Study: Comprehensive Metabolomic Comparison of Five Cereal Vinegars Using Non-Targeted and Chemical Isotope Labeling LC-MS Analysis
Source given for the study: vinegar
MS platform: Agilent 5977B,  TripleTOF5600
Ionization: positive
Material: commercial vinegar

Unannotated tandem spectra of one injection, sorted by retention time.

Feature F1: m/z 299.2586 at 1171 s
{"mz_array": [135.1097, 180.0548, 209.0264, 209.0398, 248.9906, 250.9739, 250.9811, 250.9889, 281.0507, 283.0512],
 "intensity_array": [0.10, 0.23, 0.21, 0.13, 0.14, 0.05, 0.35, 0.35, 0.15, 1.00]}

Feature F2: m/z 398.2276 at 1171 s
{"mz_array": [70.0738, 85.0643, 86.0985, 116.0682],
 "intensity_array": [0.12, 0.07, 0.57, 1.00]}

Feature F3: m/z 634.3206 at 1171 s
{"mz_array": [70.0664, 86.0971, 263.1199, 263.1382, 469.2159],
 "intensity_array": [0.15, 0.04, 0.15, 1.00, 0.08]}

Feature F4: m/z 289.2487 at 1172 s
{"mz_array": [55.0579, 79.0589, 83.0820, 84.9599, 91.0561, 107.0904, 133.9911, 163.1489, 173.1256, 180.1836, 190.1652, 201.8910, 208.1730, 226.1814],
 "intensity_array": [0.05, 0.13, 0.03, 0.09, 0.03, 0.03, 0.53, 0.13, 0.04, 0.13, 0.14, 0.05, 1.00, 0.89]}

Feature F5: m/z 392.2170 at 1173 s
{"mz_array": [65.0416, 70.0660, 71.0840, 116.0683, 122.0375, 122.0921, 132.0786, 149.0236, 150.0267, 150.0917, 167.0346, 178.0847, 251.0881, 277.1382, 277.1617],
 "intensity_array": [0.05, 0.08, 0.03, 0.25, 0.07, 0.07, 0.35, 1.00, 0.45, 0.60, 0.04, 0.67, 0.07, 0.19, 0.05]}

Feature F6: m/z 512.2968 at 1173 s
{"mz_array": [55.0578, 222.1856, 269.1198, 304.2636, 322.2721, 340.2848, 466.1937],
 "intensity_array": [0.03, 0.03, 0.06, 0.18, 0.86, 1.00, 0.09]}

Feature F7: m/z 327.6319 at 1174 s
{"mz_array": [55.0603, 69.0751, 70.0667, 77.0410, 81.0701, 84.0468, 91.0586, 98.9902, 116.0722, 120.0796, 121.0635, 153.0634, 159.0780, 168.0516, 168.1079, 180.0737, 215.0350, 228.0896, 229.1006, 249.0695, 251.0436, 282.1389],
 "intensity_array": [0.15, 0.22, 1.00, 0.27, 0.23, 0.29, 0.30, 0.67, 0.73, 0.68, 0.57, 0.93, 0.20, 0.27, 0.34, 0.21, 0.15, 0.28, 0.32, 0.16, 0.50, 0.35]}

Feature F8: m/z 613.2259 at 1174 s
{"mz_array": [161.0546, 166.0575, 167.0611, 167.0714, 181.0496, 187.0814, 191.0667, 221.0910, 232.0751, 235.0883, 263.0957, 267.0033, 282.0512, 283.0405, 356.0710, 357.0618, 358.0826, 370.2015, 383.2181, 417.1528, 595.2443, 613.2192],
 "intensity_array": [0.10, 0.10, 0.10, 0.10, 0.77, 0.11, 0.11, 0.08, 0.08, 0.20, 1.00, 0.32, 0.35, 0.09, 0.37, 0.15, 0.10, 0.15, 0.15, 0.75, 0.19, 0.32]}

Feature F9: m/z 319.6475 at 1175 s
{"mz_array": [51.0253, 57.0712, 77.0405, 84.0474, 91.0532, 95.0844, 105.0684, 115.0559, 120.0798, 121.9938, 128.0536, 167.0172, 168.0858],
 "intensity_array": [0.08, 0.04, 0.05, 0.26, 0.05, 0.17, 0.18, 0.55, 1.00, 0.25, 0.19, 0.22, 0.07]}

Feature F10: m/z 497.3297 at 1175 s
{"mz_array": [70.0737, 86.0923, 229.1453, 451.1578, 479.2854, 497.3350],
 "intensity_array": [0.09, 0.10, 0.42, 0.12, 0.25, 1.00]}

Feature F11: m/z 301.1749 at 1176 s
{"mz_array": [57.0719, 76.0414, 79.0559, 84.9614, 85.0668, 86.0971, 97.9697, 141.1265, 170.0641, 198.1434, 223.0974, 301.1718],
 "intensity_array": [0.30, 0.11, 0.06, 0.03, 0.15, 1.00, 0.03, 0.04, 0.13, 0.62, 0.10, 0.11]}

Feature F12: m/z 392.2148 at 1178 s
{"mz_array": [70.0675, 71.0853, 84.9581, 93.0656, 105.0698, 111.0437, 116.0678, 116.0793, 120.0828, 122.0959, 132.0770, 135.1210, 149.0228, 150.0291, 150.0913, 178.0860, 191.1068, 209.1148, 221.1602, 227.1396, 346.1988, 359.0811],
 "intensity_array": [0.07, 0.04, 0.06, 0.07, 0.05, 0.13, 0.20, 0.05, 0.19, 0.10, 0.31, 0.06, 0.65, 0.56, 1.00, 0.75, 0.07, 0.09, 0.10, 0.05, 0.24, 0.18]}
